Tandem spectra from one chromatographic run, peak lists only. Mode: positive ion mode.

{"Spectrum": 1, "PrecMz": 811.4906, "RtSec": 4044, "peaks": [[435.414, 100], [437.463, 91], [436.458, 85], [417.475, 55], [419.439, 45], [418.469, 42], [794.533, 32], [751.560, 28], [339.985, 21], [793.788, 20]]}

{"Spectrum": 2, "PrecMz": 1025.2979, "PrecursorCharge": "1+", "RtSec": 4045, "peaks": [[1008.171, 100], [729.566, 35], [995.148, 29], [1007.309, 25], [967.957, 25], [852.887, 23], [401.033, 21], [943.865, 20], [966.885, 20], [964.867, 19]]}

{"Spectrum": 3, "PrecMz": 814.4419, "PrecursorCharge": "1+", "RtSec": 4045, "peaks": [[184.073, 100], [814.445, 63], [339.289, 39], [423.383, 20], [207.998, 7], [395.350, 7], [476.384, 7], [451.414, 5], [185.077, 5], [95.085, 3]]}

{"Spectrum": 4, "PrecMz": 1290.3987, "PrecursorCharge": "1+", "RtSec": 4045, "peaks": [[1274.032, 100], [1229.943, 46], [1274.832, 37], [979.624, 34], [949.278, 32], [1273.111, 28], [1192.159, 27], [665.695, 26], [1092.026, 24], [1188.885, 22]]}

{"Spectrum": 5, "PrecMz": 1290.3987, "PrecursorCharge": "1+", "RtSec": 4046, "peaks": [[1273.398, 100], [769.716, 33], [1095.954, 30], [1193.432, 28], [1243.044, 26], [1144.192, 26], [681.589, 25], [708.773, 25], [1010.265, 23], [855.418, 20]]}

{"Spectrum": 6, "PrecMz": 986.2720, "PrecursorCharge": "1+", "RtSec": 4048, "peaks": [[283.048, 100], [149.044, 100], [343.015, 96], [221.084, 86], [223.081, 71], [281.051, 67], [357.067, 58], [344.016, 55], [361.025, 52], [282.051, 50]]}

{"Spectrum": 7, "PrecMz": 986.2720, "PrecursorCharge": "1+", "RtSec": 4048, "peaks": [[431.153, 100], [283.056, 88], [433.138, 86], [432.160, 81], [506.175, 78], [507.180, 71], [505.189, 57], [281.038, 55], [282.148, 49], [357.116, 49]]}

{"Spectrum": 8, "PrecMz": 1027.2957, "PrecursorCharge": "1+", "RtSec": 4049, "peaks": [[1010.126, 100], [1009.133, 63], [978.198, 51], [967.186, 38], [577.778, 35], [970.073, 29], [967.935, 23], [997.700, 21], [939.031, 21], [881.767, 19]]}

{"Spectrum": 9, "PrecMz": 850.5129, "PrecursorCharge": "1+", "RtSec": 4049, "peaks": [[184.073, 100], [791.591, 28], [146.982, 20], [400.996, 20], [674.948, 12], [645.616, 11], [399.996, 8], [667.598, 8], [274.968, 6], [398.994, 5]]}

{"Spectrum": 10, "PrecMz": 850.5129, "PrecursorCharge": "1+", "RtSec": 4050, "peaks": [[791.671, 100], [576.589, 11], [832.867, 9], [651.579, 8], [183.993, 7], [807.781, 6], [709.664, 5], [577.625, 5], [833.900, 4], [667.753, 3]]}

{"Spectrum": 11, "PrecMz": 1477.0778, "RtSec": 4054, "peaks": [[876.568, 100], [875.574, 98], [601.553, 40], [874.557, 32], [602.545, 30], [873.567, 27], [900.560, 26], [899.543, 20], [882.645, 14], [855.556, 11]]}

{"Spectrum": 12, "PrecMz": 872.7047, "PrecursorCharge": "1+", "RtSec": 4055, "peaks": [[183.975, 100], [687.699, 10], [854.863, 9], [813.669, 7], [853.951, 7], [855.673, 4], [812.811, 3], [608.505, 3], [601.609, 3], [504.367, 3]]}

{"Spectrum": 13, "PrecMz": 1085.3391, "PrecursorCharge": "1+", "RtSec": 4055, "peaks": [[237.079, 100], [238.079, 23], [239.076, 14], [504.321, 8], [223.064, 4], [221.085, 4], [207.032, 3], [150.100, 3], [786.654, 3], [709.702, 3]]}

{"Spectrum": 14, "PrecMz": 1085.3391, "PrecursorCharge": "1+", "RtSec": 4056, "peaks": [[237.093, 100], [1068.214, 73], [1069.083, 59], [504.526, 56], [1026.051, 44], [238.066, 27], [311.134, 23], [1026.919, 22], [998.076, 21], [1028.143, 20]]}

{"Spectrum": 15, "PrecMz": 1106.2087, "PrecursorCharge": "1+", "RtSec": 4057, "peaks": [[553.611, 100], [554.613, 56], [552.608, 49], [555.615, 7], [296.331, 5], [297.334, 4], [535.600, 2], [534.596, 1], [536.603, 1]]}

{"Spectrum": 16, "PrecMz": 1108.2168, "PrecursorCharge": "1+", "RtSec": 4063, "peaks": [[554.614, 100], [555.616, 70], [553.611, 67], [297.334, 23], [556.620, 20], [552.608, 16], [296.331, 16], [298.338, 13], [536.603, 7], [535.600, 5]]}

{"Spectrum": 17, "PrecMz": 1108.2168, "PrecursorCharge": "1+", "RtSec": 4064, "peaks": [[554.671, 100], [553.745, 82], [555.623, 59], [552.738, 21], [556.639, 13]]}

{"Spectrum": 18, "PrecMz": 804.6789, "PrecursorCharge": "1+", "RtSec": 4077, "peaks": [[183.957, 100], [605.611, 40], [786.785, 10], [745.603, 8], [663.666, 6], [785.914, 5], [787.657, 4], [746.668, 3], [184.965, 3], [619.635, 3]]}

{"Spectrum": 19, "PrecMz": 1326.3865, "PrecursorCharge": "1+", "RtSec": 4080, "peaks": [[237.079, 100], [238.080, 28], [239.075, 24], [223.064, 10], [207.068, 6], [163.060, 5], [311.097, 4], [240.077, 4], [281.051, 3], [224.064, 3]]}

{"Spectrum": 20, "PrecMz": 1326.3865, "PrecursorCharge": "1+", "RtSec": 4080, "peaks": [[1277.386, 100], [1276.764, 37], [1055.289, 6], [1275.686, 4], [1054.317, 3], [1278.098, 2], [1053.375, 2], [981.380, 2], [1263.345, 2], [1274.846, 1]]}

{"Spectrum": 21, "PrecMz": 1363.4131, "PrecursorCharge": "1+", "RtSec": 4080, "peaks": [[1346.380, 100], [1303.988, 57], [1228.946, 34], [552.996, 31], [1186.130, 30], [1330.278, 30], [1242.105, 29], [1320.888, 28], [1275.578, 25], [1175.468, 24]]}

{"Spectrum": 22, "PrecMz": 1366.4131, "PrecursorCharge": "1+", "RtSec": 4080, "peaks": [[1349.363, 100], [1350.223, 98], [1304.744, 89], [1234.089, 79], [1348.030, 77], [1318.401, 59], [757.635, 56], [1225.125, 55], [1262.259, 55], [1236.300, 54]]}

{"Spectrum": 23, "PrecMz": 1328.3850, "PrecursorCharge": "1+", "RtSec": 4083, "peaks": [[1279.340, 100], [1328.395, 58], [1278.493, 24], [1057.371, 4], [1056.442, 3], [1277.088, 3], [1055.333, 2], [1265.249, 2], [1280.147, 1], [1054.216, 1]]}

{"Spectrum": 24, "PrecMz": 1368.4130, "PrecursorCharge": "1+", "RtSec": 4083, "peaks": [[816.816, 100], [1280.143, 71], [1352.283, 70], [1349.707, 68], [1351.455, 55], [1281.249, 53], [1308.576, 50], [1336.952, 44], [1226.992, 40], [1350.375, 38]]}

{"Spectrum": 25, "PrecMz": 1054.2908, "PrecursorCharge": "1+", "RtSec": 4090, "peaks": [[355.069, 100], [221.084, 100], [281.051, 96], [149.045, 67], [341.017, 65], [356.070, 52], [299.061, 49], [225.042, 45], [359.028, 35], [282.051, 32]]}

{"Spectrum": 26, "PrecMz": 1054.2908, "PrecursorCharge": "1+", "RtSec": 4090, "peaks": [[355.069, 100], [281.051, 85], [221.084, 85], [341.017, 63], [149.045, 50], [299.061, 46], [225.043, 37], [359.028, 33], [415.036, 31], [285.009, 25]]}

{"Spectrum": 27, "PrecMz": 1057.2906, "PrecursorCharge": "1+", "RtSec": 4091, "peaks": [[221.084, 100], [281.051, 79], [355.069, 79], [149.045, 75], [356.070, 58], [341.017, 48], [357.067, 47], [299.061, 46], [225.043, 44], [282.051, 44]]}

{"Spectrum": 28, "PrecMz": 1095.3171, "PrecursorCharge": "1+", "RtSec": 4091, "peaks": [[1078.119, 100], [1079.035, 84], [490.498, 50], [1036.167, 40], [633.844, 36], [1037.727, 35], [1052.800, 34], [390.039, 33], [1008.155, 33], [1034.172, 29]]}

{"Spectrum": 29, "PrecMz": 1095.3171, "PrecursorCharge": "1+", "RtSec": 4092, "peaks": [[1077.048, 100], [490.510, 93], [1078.059, 70], [901.104, 27], [729.676, 26], [486.280, 21], [772.586, 18], [1037.023, 17], [1035.172, 16], [491.521, 15]]}

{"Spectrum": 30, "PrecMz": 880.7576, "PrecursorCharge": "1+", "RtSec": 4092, "peaks": [[605.669, 100], [579.587, 47], [581.591, 13], [863.784, 9], [553.534, 5], [820.757, 5], [821.737, 4], [863.016, 4], [184.032, 2], [607.576, 2]]}

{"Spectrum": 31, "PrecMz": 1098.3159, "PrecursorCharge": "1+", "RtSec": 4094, "peaks": [[1081.073, 100], [1080.168, 88], [1038.440, 70], [386.191, 34], [712.759, 32], [898.725, 29], [1052.687, 28], [996.105, 25], [931.050, 22], [1054.075, 22]]}

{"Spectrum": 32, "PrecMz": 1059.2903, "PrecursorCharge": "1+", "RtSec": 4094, "peaks": [[221.084, 100], [149.045, 78], [357.067, 77], [281.051, 71], [283.048, 59], [355.069, 56], [356.070, 55], [343.015, 55], [223.080, 50], [222.084, 48]]}

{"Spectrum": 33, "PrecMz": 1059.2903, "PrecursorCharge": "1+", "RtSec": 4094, "peaks": [[357.108, 100], [356.119, 70], [355.132, 67], [358.101, 60], [431.151, 48], [281.065, 38], [283.063, 37], [506.194, 33], [505.198, 33], [432.145, 32]]}

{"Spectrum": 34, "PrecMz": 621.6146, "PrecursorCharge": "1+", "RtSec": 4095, "peaks": [[365.374, 100], [347.353, 97], [297.240, 70], [309.367, 65], [239.181, 63], [603.703, 56], [169.102, 45], [183.139, 42], [197.102, 41], [225.215, 41]]}

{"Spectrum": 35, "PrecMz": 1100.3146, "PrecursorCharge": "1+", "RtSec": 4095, "peaks": [[1082.304, 100], [490.477, 86], [1083.189, 75], [1051.465, 47], [518.436, 46], [1040.249, 36], [1084.379, 29], [1065.375, 28], [550.866, 28], [731.863, 27]]}

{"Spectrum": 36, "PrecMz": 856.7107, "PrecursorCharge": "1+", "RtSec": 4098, "peaks": [[183.951, 100], [838.822, 4], [796.624, 3], [592.523, 3], [837.907, 3], [797.603, 2], [839.748, 2], [581.568, 1], [769.460, 1], [673.793, 1]]}

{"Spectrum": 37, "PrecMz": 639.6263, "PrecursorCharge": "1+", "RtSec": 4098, "peaks": [[621.562, 100], [201.025, 92], [355.312, 45], [354.392, 33], [299.362, 29], [173.055, 27], [298.325, 26], [622.544, 24], [339.343, 15], [605.716, 14]]}

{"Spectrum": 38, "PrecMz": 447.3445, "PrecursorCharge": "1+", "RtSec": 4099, "peaks": [[289.063, 100], [141.022, 79], [307.163, 38], [85.053, 26], [99.016, 20], [148.942, 8], [429.359, 6], [431.166, 3], [287.898, 3], [83.013, 2]]}

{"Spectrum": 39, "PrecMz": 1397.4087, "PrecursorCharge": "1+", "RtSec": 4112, "peaks": [[237.079, 100], [238.079, 18], [239.076, 10], [223.063, 10], [207.069, 8], [311.097, 5], [163.060, 4], [281.052, 3], [149.045, 3], [221.083, 3]]}

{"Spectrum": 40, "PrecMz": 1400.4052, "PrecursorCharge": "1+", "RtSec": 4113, "peaks": [[237.079, 100], [238.079, 30], [239.076, 25], [223.063, 14], [207.067, 7], [208.067, 4], [149.044, 4], [225.043, 3], [508.588, 3], [738.218, 3]]}

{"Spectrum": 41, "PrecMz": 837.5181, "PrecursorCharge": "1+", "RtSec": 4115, "peaks": [[463.509, 100], [445.515, 57], [340.036, 14], [820.372, 13], [778.723, 12], [777.750, 2], [361.422, 2], [333.378, 2], [319.356, 2], [819.220, 1]]}

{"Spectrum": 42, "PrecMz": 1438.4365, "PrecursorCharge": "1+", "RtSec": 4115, "peaks": [[877.736, 100], [863.609, 75], [850.570, 62], [1351.272, 49], [1379.654, 47], [864.675, 46], [561.805, 46], [839.634, 39], [849.715, 38], [1360.963, 35]]}

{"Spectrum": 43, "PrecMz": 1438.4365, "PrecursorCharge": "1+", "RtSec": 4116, "peaks": [[863.551, 100], [849.611, 47], [877.630, 36], [1420.814, 26], [850.592, 24], [836.700, 23], [875.653, 22], [845.643, 19], [876.476, 17], [1408.436, 16]]}

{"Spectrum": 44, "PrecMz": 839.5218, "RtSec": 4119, "peaks": [[465.516, 100], [463.514, 90], [464.524, 57], [445.511, 56], [780.695, 54], [779.699, 38], [822.663, 32], [792.675, 28], [446.520, 28], [821.915, 24]]}

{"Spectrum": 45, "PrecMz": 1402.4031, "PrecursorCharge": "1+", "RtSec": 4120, "peaks": [[237.079, 100], [239.075, 50], [238.079, 41], [240.077, 11], [163.060, 9], [850.957, 7], [1100.593, 6], [1063.653, 6], [355.374, 6], [914.860, 6]]}

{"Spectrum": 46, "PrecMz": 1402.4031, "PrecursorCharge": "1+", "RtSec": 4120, "peaks": [[1353.451, 100], [1352.799, 44], [1131.452, 6], [1129.561, 5], [1351.548, 4], [851.112, 4], [1130.529, 3], [1128.344, 2], [1055.659, 1], [1279.254, 1]]}

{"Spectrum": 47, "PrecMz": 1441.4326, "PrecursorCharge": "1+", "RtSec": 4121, "peaks": [[1423.362, 100], [837.634, 70], [851.516, 66], [865.142, 65], [1353.254, 60], [1381.111, 57], [865.861, 50], [1424.331, 50], [854.646, 44], [852.504, 44]]}

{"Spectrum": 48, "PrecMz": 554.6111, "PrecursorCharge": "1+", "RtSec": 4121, "peaks": [[554.614, 100], [297.334, 67], [296.331, 50], [535.601, 34], [536.604, 9], [298.338, 8], [301.329, 8], [300.326, 6], [283.319, 2], [269.303, 2]]}

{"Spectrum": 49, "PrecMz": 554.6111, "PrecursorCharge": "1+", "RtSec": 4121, "peaks": [[535.791, 100], [297.466, 30], [296.485, 25]]}

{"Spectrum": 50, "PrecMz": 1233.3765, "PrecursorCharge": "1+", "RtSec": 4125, "peaks": [[237.079, 100], [238.079, 20], [239.075, 11], [223.063, 8], [207.070, 4], [149.046, 4], [311.096, 3], [221.085, 3], [225.042, 3], [281.054, 3]]}

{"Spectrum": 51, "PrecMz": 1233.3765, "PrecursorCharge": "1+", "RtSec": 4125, "peaks": [[311.115, 100], [1216.144, 91], [355.124, 70], [1217.267, 55], [312.174, 51], [979.534, 47], [371.252, 47], [608.255, 45], [385.226, 44], [429.184, 44]]}

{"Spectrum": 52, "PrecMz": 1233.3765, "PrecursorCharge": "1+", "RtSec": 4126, "peaks": [[1215.212, 100], [311.110, 89], [680.902, 89], [682.139, 70], [607.300, 67], [429.085, 65], [371.061, 59], [355.088, 58], [1216.224, 54], [830.213, 42]]}

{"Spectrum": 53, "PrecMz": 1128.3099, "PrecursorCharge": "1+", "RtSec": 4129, "peaks": [[221.084, 100], [355.069, 92], [281.051, 81], [341.017, 76], [149.045, 64], [225.043, 50], [299.061, 44], [359.028, 43], [356.070, 41], [285.009, 32]]}

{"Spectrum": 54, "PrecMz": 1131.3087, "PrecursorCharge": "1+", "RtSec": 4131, "peaks": [[221.084, 100], [281.051, 76], [149.045, 67], [355.069, 67], [341.017, 63], [225.043, 54], [356.070, 48], [299.061, 43], [342.018, 37], [282.051, 35]]}

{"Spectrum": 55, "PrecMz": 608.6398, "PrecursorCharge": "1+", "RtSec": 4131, "peaks": [[341.360, 100], [285.298, 84], [284.294, 82], [300.326, 69], [340.357, 65], [356.388, 40], [342.363, 30], [296.331, 22], [328.357, 19], [352.394, 16]]}

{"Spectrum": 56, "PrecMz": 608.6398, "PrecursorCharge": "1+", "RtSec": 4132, "peaks": [[341.377, 100], [340.366, 73], [285.264, 70], [284.259, 67], [591.683, 60], [552.399, 50], [590.752, 38], [300.326, 30], [356.408, 25], [342.367, 23]]}

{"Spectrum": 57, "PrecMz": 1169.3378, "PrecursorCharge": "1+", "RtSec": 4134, "peaks": [[1151.177, 100], [1151.992, 46], [1109.058, 34], [560.485, 28], [1111.227, 26], [1110.056, 24], [542.375, 15], [557.575, 15], [1152.984, 14], [1106.689, 13]]}

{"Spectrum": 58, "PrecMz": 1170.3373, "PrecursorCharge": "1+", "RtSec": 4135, "peaks": [[576.596, 100], [789.948, 62], [1081.044, 55], [582.746, 51], [1096.015, 51], [485.428, 50], [1059.195, 47], [1111.196, 45], [919.463, 44], [849.894, 43]]}

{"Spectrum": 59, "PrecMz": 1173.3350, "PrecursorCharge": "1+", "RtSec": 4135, "peaks": [[1155.854, 100], [1170.114, 50], [951.126, 49], [1138.204, 32], [1081.478, 31], [1136.768, 30], [593.827, 29], [1068.872, 27], [1130.119, 23], [533.565, 22]]}

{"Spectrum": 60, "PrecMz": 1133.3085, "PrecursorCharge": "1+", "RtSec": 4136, "peaks": [[221.084, 100], [149.045, 81], [281.051, 64], [357.067, 64], [355.069, 57], [343.015, 56], [341.017, 55], [356.070, 53], [225.043, 52], [283.047, 51]]}

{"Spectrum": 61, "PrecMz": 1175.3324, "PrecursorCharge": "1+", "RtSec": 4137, "peaks": [[1157.246, 100], [616.754, 62], [608.704, 61], [1115.932, 52], [1126.368, 50], [1158.003, 38], [1148.361, 33], [553.868, 32], [889.094, 30], [567.727, 29]]}

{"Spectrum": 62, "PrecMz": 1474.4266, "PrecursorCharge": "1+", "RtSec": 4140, "peaks": [[1425.431, 100], [1424.606, 33], [871.572, 13], [899.565, 12], [853.559, 6], [881.428, 5], [1423.585, 5], [1202.826, 5], [872.625, 3], [873.664, 3]]}

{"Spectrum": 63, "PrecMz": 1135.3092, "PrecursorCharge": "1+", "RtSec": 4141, "peaks": [[357.089, 100], [432.150, 100], [431.157, 99], [433.127, 74], [358.073, 58], [356.086, 54], [359.074, 48], [355.102, 47], [430.147, 45], [434.122, 39]]}

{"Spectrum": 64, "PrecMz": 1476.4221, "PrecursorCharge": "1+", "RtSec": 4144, "peaks": [[1476.418, 100], [1427.294, 36], [875.651, 11], [1426.277, 4], [601.642, 4], [873.552, 4], [881.647, 2], [877.650, 2], [899.619, 1], [901.578, 1]]}

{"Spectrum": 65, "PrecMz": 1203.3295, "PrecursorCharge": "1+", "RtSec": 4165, "peaks": [[221.084, 100], [281.051, 80], [341.017, 66], [355.070, 63], [149.044, 63], [225.042, 52], [299.061, 46], [359.027, 42], [356.069, 28], [147.065, 28]]}

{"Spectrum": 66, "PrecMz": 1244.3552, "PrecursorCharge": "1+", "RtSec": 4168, "peaks": [[581.797, 100], [666.068, 63], [973.853, 59], [484.788, 55], [663.726, 49], [1187.298, 44], [615.426, 43], [657.114, 41], [1227.405, 40], [642.581, 39]]}

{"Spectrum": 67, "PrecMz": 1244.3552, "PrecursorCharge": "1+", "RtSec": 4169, "peaks": [[1244.356, 100], [664.866, 57], [947.376, 20], [1227.212, 18], [636.753, 18], [1207.389, 17], [1043.057, 17], [692.881, 16], [678.821, 15], [911.297, 15]]}

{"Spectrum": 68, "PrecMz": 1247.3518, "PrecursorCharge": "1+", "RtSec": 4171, "peaks": [[1229.137, 100], [617.826, 55], [439.302, 53], [1189.461, 52], [1230.389, 46], [926.658, 42], [1159.950, 42], [1085.875, 42], [1201.544, 40], [882.274, 38]]}

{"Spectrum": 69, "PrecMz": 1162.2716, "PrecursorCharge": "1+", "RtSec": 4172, "peaks": [[581.642, 100], [582.645, 69], [580.638, 44], [583.648, 12], [563.632, 2], [296.331, 2], [324.362, 2], [297.334, 2], [564.636, 2], [325.366, 2]]}

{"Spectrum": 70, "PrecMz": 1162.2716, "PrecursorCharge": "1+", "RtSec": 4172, "peaks": [[581.909, 100], [581.131, 79], [582.669, 48], [583.598, 2], [563.811, 1]]}

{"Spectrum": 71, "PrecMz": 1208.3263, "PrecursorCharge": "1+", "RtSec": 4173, "peaks": [[431.064, 100], [357.019, 74], [432.053, 66], [430.113, 63], [505.114, 51], [433.062, 51], [356.025, 49], [282.972, 48], [429.053, 48], [355.027, 46]]}

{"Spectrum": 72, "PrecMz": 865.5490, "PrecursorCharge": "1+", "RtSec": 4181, "peaks": [[491.557, 100], [473.568, 62], [340.019, 13], [847.888, 7], [806.773, 7], [848.613, 6], [805.610, 5], [846.891, 3], [319.351, 2], [347.368, 2]]}

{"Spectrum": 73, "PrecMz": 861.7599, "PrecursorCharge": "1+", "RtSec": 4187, "peaks": [[184.073, 100], [185.077, 22], [186.077, 8], [95.085, 3], [313.246, 3], [121.100, 2], [208.000, 2], [387.195, 2], [241.800, 2], [690.502, 2]]}

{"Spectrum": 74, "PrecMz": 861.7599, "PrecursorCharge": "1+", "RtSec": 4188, "peaks": [[844.085, 100], [844.943, 80], [801.853, 27], [843.349, 26], [803.796, 26], [605.713, 23], [184.046, 22], [825.862, 16], [313.294, 16], [802.819, 15]]}

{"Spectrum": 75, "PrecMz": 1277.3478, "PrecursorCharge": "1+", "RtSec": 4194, "peaks": [[221.084, 100], [281.051, 89], [149.045, 64], [355.069, 57], [341.017, 57], [225.042, 57], [299.061, 50], [359.028, 36], [285.009, 32], [282.051, 29]]}

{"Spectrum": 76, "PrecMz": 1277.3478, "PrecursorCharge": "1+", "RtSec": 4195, "peaks": [[281.051, 100], [221.084, 84], [149.045, 73], [225.042, 65], [341.017, 57], [299.061, 51], [285.009, 41], [147.065, 40], [266.998, 39], [355.070, 34]]}

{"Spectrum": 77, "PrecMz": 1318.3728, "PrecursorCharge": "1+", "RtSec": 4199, "peaks": [[1302.490, 100], [1300.901, 90], [483.271, 67], [1259.323, 58], [710.650, 53], [1040.078, 48], [823.677, 44], [1199.114, 43], [1264.759, 42], [1266.523, 42]]}

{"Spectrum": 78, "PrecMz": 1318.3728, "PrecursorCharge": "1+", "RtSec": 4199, "peaks": [[1300.267, 100], [766.887, 63], [991.820, 42], [1236.004, 41], [1017.150, 40], [952.040, 30], [903.706, 30], [1301.396, 29], [1147.781, 28], [913.963, 28]]}

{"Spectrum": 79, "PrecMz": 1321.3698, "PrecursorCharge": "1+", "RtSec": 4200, "peaks": [[1303.194, 100], [1285.864, 99], [1311.965, 81], [1304.252, 70], [1280.356, 67], [1263.596, 59], [732.762, 43], [1283.830, 41], [1289.543, 41], [1191.400, 40]]}

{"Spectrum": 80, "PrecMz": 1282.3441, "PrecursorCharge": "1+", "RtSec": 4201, "peaks": [[281.050, 100], [221.084, 92], [149.045, 86], [225.041, 61], [282.053, 48], [223.080, 47], [222.085, 44], [299.057, 44], [283.047, 42], [357.066, 42]]}

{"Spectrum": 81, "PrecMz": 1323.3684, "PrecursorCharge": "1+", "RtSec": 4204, "peaks": [[1263.219, 100], [1305.377, 91], [1306.177, 25], [1307.638, 23], [1288.526, 23], [1273.822, 21], [1094.085, 20], [1293.427, 19], [1274.496, 18], [1264.398, 17]]}

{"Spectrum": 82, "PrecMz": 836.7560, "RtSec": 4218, "peaks": [[563.569, 100], [565.570, 99], [564.569, 81], [537.552, 70], [551.561, 66], [562.563, 64], [550.577, 55], [579.599, 54], [536.550, 51], [577.568, 48]]}

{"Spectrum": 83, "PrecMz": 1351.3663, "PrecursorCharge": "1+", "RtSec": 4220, "peaks": [[221.084, 100], [281.050, 99], [149.045, 77], [225.042, 68], [341.017, 66], [355.069, 53], [299.061, 50], [285.009, 38], [359.028, 35], [207.032, 34]]}

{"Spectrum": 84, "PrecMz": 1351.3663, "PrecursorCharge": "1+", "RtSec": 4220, "peaks": [[221.084, 100], [281.051, 87], [341.017, 64], [355.069, 63], [149.045, 59], [225.043, 55], [299.061, 42], [285.009, 35], [266.999, 33], [359.028, 33]]}

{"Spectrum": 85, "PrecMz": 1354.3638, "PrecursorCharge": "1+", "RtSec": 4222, "peaks": [[221.084, 100], [281.051, 70], [149.045, 67], [341.017, 58], [225.042, 56], [299.061, 41], [355.069, 37], [282.051, 34], [359.028, 32], [147.065, 31]]}

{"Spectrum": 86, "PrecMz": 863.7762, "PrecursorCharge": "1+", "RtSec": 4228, "peaks": [[846.848, 100], [845.799, 97], [551.597, 88], [589.554, 54], [313.260, 48], [607.635, 43], [533.557, 37], [590.643, 35], [569.526, 32], [566.564, 27]]}

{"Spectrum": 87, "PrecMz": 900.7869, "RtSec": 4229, "peaks": [[883.884, 100], [578.676, 41], [627.652, 39], [579.655, 38], [626.647, 33], [552.629, 25], [553.623, 18], [882.984, 16], [577.681, 15], [551.654, 9]]}

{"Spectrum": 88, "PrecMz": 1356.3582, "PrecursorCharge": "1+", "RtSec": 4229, "peaks": [[431.122, 100], [355.068, 74], [429.161, 73], [357.050, 72], [1356.354, 70], [356.089, 67], [432.098, 58], [430.220, 50], [505.245, 48], [358.155, 47]]}

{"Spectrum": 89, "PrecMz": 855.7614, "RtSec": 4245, "peaks": [[598.587, 100], [510.604, 85], [509.594, 54], [599.613, 52], [838.857, 51], [597.630, 38], [572.556, 34], [600.641, 33], [573.593, 28], [796.569, 20]]}

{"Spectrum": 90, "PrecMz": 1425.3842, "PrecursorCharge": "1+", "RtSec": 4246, "peaks": [[281.050, 100], [221.084, 98], [149.045, 71], [341.017, 67], [225.043, 63], [355.069, 62], [299.060, 41], [359.028, 36], [207.032, 35], [147.065, 32]]}

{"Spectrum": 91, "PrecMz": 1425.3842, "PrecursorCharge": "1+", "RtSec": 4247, "peaks": [[221.084, 100], [281.051, 90], [341.017, 72], [225.042, 67], [355.069, 66], [149.045, 65], [299.061, 55], [207.032, 40], [359.028, 39], [266.999, 32]]}

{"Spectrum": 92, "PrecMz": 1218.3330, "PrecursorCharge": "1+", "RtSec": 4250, "peaks": [[609.673, 100], [610.676, 69], [608.670, 44], [611.680, 13], [591.662, 3], [352.393, 2], [296.331, 2], [353.397, 2], [297.334, 2], [592.665, 2]]}

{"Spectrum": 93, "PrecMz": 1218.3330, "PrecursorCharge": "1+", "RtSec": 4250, "peaks": [[609.799, 100], [609.092, 81], [610.550, 59], [611.583, 3], [591.863, 2], [590.839, 1]]}

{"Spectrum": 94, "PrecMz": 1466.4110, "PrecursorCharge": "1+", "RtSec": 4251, "peaks": [[859.791, 100], [858.820, 61], [1423.559, 57], [884.777, 37], [1432.155, 35], [1393.490, 33], [700.622, 30], [877.802, 29], [1449.466, 27], [1321.852, 26]]}

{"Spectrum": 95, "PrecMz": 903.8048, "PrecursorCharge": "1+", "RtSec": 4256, "peaks": [[886.897, 100], [604.667, 27], [630.663, 26], [603.659, 26], [629.675, 25], [578.651, 18], [579.635, 17], [886.191, 17], [602.647, 16], [868.886, 15]]}

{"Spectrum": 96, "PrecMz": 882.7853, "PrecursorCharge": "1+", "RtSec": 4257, "peaks": [[184.073, 100], [179.035, 10], [124.999, 2], [162.009, 2], [823.649, 2], [178.027, 2], [138.992, 2], [181.033, 2], [146.981, 1], [136.999, 1]]}

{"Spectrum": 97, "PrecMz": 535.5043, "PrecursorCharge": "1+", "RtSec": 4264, "peaks": [[307.248, 100], [517.449, 88], [281.154, 64], [289.224, 45], [225.225, 32], [475.336, 27], [263.304, 25], [295.221, 25], [518.358, 25], [149.056, 23]]}

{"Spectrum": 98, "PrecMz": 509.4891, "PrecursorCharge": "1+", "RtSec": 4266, "peaks": [[491.141, 100], [451.010, 89], [281.181, 28], [492.271, 19], [225.112, 13], [263.220, 12], [452.031, 12], [449.289, 12], [155.079, 8], [141.130, 7]]}

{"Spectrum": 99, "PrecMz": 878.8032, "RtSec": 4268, "peaks": [[578.753, 100], [578.063, 93], [579.483, 74], [604.687, 61], [605.577, 34], [603.817, 23], [861.836, 17], [860.854, 16], [550.714, 4], [606.586, 4]]}

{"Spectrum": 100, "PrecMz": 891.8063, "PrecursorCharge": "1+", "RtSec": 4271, "peaks": [[313.252, 100], [591.525, 74], [95.085, 69], [250.241, 43], [555.414, 41], [295.182, 40], [564.853, 39], [433.718, 39], [461.436, 39], [321.126, 38]]}

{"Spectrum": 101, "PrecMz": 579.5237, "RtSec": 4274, "peaks": [[266.242, 100], [265.261, 98], [239.250, 57], [240.232, 39], [322.297, 23], [247.238, 22], [248.233, 21], [504.568, 21], [314.291, 17], [321.279, 16]]}

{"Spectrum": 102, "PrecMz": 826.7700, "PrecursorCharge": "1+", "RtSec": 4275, "peaks": [[553.560, 100], [552.574, 84], [551.573, 26], [524.568, 23], [525.545, 22], [581.618, 19], [580.617, 15], [523.572, 8], [579.628, 4], [808.733, 1]]}

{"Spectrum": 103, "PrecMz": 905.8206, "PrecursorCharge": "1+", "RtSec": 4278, "peaks": [[605.682, 100], [606.645, 72], [604.704, 53], [888.930, 28], [603.701, 12], [621.597, 5], [649.646, 4], [887.984, 4], [601.628, 3], [578.643, 2]]}

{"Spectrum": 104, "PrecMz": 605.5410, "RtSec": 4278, "peaks": [[265.240, 100], [266.223, 77], [530.560, 23], [247.228, 22], [321.308, 19], [322.275, 19], [248.213, 16], [267.227, 15], [340.301, 15], [339.308, 13]]}

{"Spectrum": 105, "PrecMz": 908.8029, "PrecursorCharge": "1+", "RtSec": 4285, "peaks": [[563.633, 100], [625.652, 43], [891.847, 41], [626.636, 20], [651.641, 19], [609.610, 13], [627.623, 5], [623.659, 5], [311.347, 4], [649.639, 4]]}

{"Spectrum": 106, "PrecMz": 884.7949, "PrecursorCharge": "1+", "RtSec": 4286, "peaks": [[538.578, 100], [867.842, 93], [539.583, 88], [627.588, 69], [601.545, 62], [626.596, 50], [600.553, 50], [537.581, 37], [599.582, 26], [602.628, 19]]}

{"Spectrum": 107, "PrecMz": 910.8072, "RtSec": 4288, "peaks": [[564.627, 100], [893.868, 99], [565.628, 94], [563.605, 44], [653.636, 41], [627.616, 36], [626.622, 35], [652.631, 21], [625.586, 20], [611.580, 15]]}

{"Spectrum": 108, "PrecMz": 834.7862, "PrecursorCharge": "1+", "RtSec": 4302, "peaks": [[184.073, 100], [185.077, 17], [563.502, 4], [186.078, 4], [95.085, 3], [549.502, 2], [697.956, 2], [160.067, 2], [113.849, 2], [809.486, 2]]}

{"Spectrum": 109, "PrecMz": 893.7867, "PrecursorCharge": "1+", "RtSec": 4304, "peaks": [[563.624, 100], [611.617, 48], [651.612, 26], [593.631, 19], [313.264, 17], [653.626, 15], [592.628, 13], [594.649, 11], [875.850, 10], [591.633, 8]]}

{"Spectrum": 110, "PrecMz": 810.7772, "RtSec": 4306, "peaks": [[184.073, 100], [537.486, 75], [551.501, 36], [523.472, 14], [627.529, 10], [565.519, 10], [146.982, 8], [509.455, 5], [264.267, 5], [109.101, 5]]}

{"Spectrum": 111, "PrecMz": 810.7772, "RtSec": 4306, "peaks": [[537.530, 100], [536.567, 47], [565.583, 47], [793.861, 42], [564.588, 30], [551.509, 28], [539.561, 19], [792.968, 19], [538.517, 16], [510.520, 15]]}

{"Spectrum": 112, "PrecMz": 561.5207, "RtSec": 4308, "peaks": [[307.259, 100], [289.255, 49], [543.577, 49], [134.976, 20], [163.035, 16], [149.037, 14], [205.087, 13], [177.089, 12], [305.295, 12], [122.992, 12]]}

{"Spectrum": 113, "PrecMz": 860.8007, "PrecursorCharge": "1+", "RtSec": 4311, "peaks": [[184.073, 100], [185.077, 19], [267.268, 9], [186.078, 8], [323.330, 4], [125.000, 3], [470.217, 2], [688.785, 2], [192.170, 1], [95.026, 1]]}

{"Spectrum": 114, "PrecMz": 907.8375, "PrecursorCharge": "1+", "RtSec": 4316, "peaks": [[607.606, 100], [606.627, 87], [608.585, 68], [605.653, 59], [890.838, 31], [579.589, 28], [604.653, 25], [633.631, 19], [580.580, 18], [578.578, 16]]}

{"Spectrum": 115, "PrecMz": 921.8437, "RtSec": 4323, "peaks": [[865.856, 100], [903.808, 87], [593.735, 78], [592.671, 78], [605.667, 57], [621.680, 53], [639.731, 51], [577.545, 50], [579.727, 44], [905.048, 39]]}

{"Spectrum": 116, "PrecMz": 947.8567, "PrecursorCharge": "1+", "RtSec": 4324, "peaks": [[121.101, 100], [95.085, 96], [644.104, 87], [294.966, 85], [116.962, 85], [140.814, 82], [420.926, 79], [463.501, 79], [336.028, 78], [162.991, 76]]}

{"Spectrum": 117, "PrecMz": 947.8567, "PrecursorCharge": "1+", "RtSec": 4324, "peaks": [[605.651, 100], [930.008, 60], [603.710, 45], [887.919, 39], [663.546, 34], [892.009, 29], [929.019, 27], [931.006, 24], [618.741, 22], [664.745, 22]]}

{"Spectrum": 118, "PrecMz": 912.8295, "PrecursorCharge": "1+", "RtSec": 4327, "peaks": [[895.920, 100], [566.645, 46], [567.626, 41], [563.617, 40], [627.608, 37], [629.618, 33], [628.622, 31], [655.638, 19], [626.605, 19], [613.597, 18]]}

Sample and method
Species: Homo sapiens
Mass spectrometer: LTQ Orbitrap Velos
Study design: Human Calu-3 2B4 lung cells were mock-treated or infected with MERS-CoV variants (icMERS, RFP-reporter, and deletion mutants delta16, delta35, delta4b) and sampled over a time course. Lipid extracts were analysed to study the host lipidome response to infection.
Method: lipidomics, positive mode
Material: Calu-3 2B4 cells
Treatment: MERS-CoV expressing RFP infection
Time: 0 hours
Data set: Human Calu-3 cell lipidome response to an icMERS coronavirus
